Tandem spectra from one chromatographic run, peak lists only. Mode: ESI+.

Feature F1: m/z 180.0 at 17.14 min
M/Z  intensity
108.1  5898
138.1  9999
180.1  3806

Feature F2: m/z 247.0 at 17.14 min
M/Z  intensity
124.1  5903
246.9  8329
247.2  9999
247.2  9999

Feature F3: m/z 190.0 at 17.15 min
M/Z  intensity
160.1  9999

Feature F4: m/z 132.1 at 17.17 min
M/Z  intensity
61.9  1687
62.9  9999
104.0  3625
132.0  869

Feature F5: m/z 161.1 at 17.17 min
M/Z  intensity
105.1  1077
145.1  2529
146.1  1904
161.1  3999
161.1  9999

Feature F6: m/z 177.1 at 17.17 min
M/Z  intensity
91.1  5512
94.9  8354
135.9  9999
149.0  7426
177.1  4855
177.1  1618

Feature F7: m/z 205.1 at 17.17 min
M/Z  intensity
119.1  1788
123.1  9999

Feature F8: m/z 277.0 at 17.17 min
M/Z  intensity
57.1  534
277.1  9999
277.2  5883

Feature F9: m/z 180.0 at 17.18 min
M/Z  intensity
73.0  3183
108.1  3874
180.1  9999
180.2  5000

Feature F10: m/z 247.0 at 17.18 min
M/Z  intensity
124.1  2076
246.9  3296
247.1  3662
247.1  5126
247.2  9999
247.2  3662
247.2  6596

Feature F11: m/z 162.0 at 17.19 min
M/Z  intensity
57.9  626
58.9  421
70.1  689
72.0  1863
73.0  9999
77.0  482
116.1  7182
127.0  928
131.1  314
146.1  1327
147.1  998
162.1  1222
162.1  1048
162.1  2445
162.1  699

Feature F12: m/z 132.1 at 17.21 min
M/Z  intensity
61.9  877
62.9  9999
90.9  3054
104.0  3452
132.0  960

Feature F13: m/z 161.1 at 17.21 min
M/Z  intensity
57.0  3747
85.0  4575
133.1  1909
146.1  9999
161.1  6303

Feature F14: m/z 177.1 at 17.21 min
M/Z  intensity
57.9  1559
65.0  944
67.1  958
77.0  1027
94.9  6952
94.9  4047
135.9  5493
149.0  9999

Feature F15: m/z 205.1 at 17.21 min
M/Z  intensity
87.0  989
123.1  9999

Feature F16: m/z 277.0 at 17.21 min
M/Z  intensity
277.1  9999
277.2  2353
277.2  3235

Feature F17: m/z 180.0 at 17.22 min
M/Z  intensity
108.1  1476
180.1  9999
180.2  2859

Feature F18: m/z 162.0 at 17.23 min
M/Z  intensity
57.9  1605
58.9  2159
70.1  1177
73.0  7963
99.0  525
100.0  1406
116.1  9999
130.1  802
144.1  1266
146.1  425
146.1  2337
162.1  4253
162.1  1343
162.1  1791
162.1  895

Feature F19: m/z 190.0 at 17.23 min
M/Z  intensity
62.9  2876
190.2  9999

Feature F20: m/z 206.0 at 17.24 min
M/Z  intensity
73.0  3376
160.1  9999

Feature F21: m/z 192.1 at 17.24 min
M/Z  intensity
73.0  9999

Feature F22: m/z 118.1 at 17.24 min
M/Z  intensity
57.9  1280
58.1  9999
58.9  431
59.1  2478
59.9  2636
61.9  1103
71.9  713
72.9  4419
76.9  2251
118.1  7372

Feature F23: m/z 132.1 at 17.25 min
M/Z  intensity
61.9  547
62.9  9999
90.9  6445
103.0  1719
104.0  5043
131.9  1946
132.0  779

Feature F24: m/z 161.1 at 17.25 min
M/Z  intensity
90.0  498
115.1  2817
118.1  1712
146.1  1269
161.1  1333
161.1  9999

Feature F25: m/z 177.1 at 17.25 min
M/Z  intensity
59.9  1460
65.0  1140
94.9  6015
107.1  1463
117.9  2047
121.0  1555
131.1  1618
135.9  9999
149.0  3452
177.1  4389

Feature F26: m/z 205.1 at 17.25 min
M/Z  intensity
123.1  9999
123.1  2223
205.1  956

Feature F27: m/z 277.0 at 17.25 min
M/Z  intensity
129.9  1711
195.1  4194
217.9  5541
277.1  2500
277.2  9999

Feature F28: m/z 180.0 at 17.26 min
M/Z  intensity
108.1  2583
180.1  9999

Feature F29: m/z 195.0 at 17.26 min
M/Z  intensity
65.0  1799
77.0  7128
89.1  1404
95.1  8280
121.0  9999
137.1  435
149.1  4538
163.1  1424
167.1  2451
167.1  6367
177.1  495
195.1  2077
195.1  1039
195.2  519

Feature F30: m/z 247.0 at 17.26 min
M/Z  intensity
124.1  1191
247.1  3361
247.2  9999
247.2  1681

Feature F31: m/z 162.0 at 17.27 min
M/Z  intensity
57.9  2031
70.1  633
72.0  1888
73.0  8905
99.0  590
100.0  889
116.0  1277
116.1  9999
146.1  2151
147.1  360
162.1  3586

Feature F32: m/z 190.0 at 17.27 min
M/Z  intensity
62.9  9999

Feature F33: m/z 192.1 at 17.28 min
M/Z  intensity
106.0  1650
192.1  9999
192.2  4445

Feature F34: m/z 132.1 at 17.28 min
M/Z  intensity
62.9  9999
90.9  2282
104.0  4016

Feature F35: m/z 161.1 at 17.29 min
M/Z  intensity
128.1  8915
133.1  9086
161.1  9999
161.1  7499

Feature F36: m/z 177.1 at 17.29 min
M/Z  intensity
57.9  1106
59.9  750
94.9  9159
95.1  1417
135.9  9999
177.1  2580
177.2  5805

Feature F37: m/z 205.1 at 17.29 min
M/Z  intensity
123.1  9999
131.1  3869
149.0  4126
205.1  4841

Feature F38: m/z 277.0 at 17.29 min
M/Z  intensity
203.1  4565
277.1  9999
277.1  3999
277.1  8002
277.2  8002

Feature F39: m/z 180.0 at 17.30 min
M/Z  intensity
180.1  9999
180.1  5000

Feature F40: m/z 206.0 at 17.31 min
M/Z  intensity
73.0  1688
160.1  9999

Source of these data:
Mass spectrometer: ABI Sciex 5600 TripleTOF
Run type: standard
Run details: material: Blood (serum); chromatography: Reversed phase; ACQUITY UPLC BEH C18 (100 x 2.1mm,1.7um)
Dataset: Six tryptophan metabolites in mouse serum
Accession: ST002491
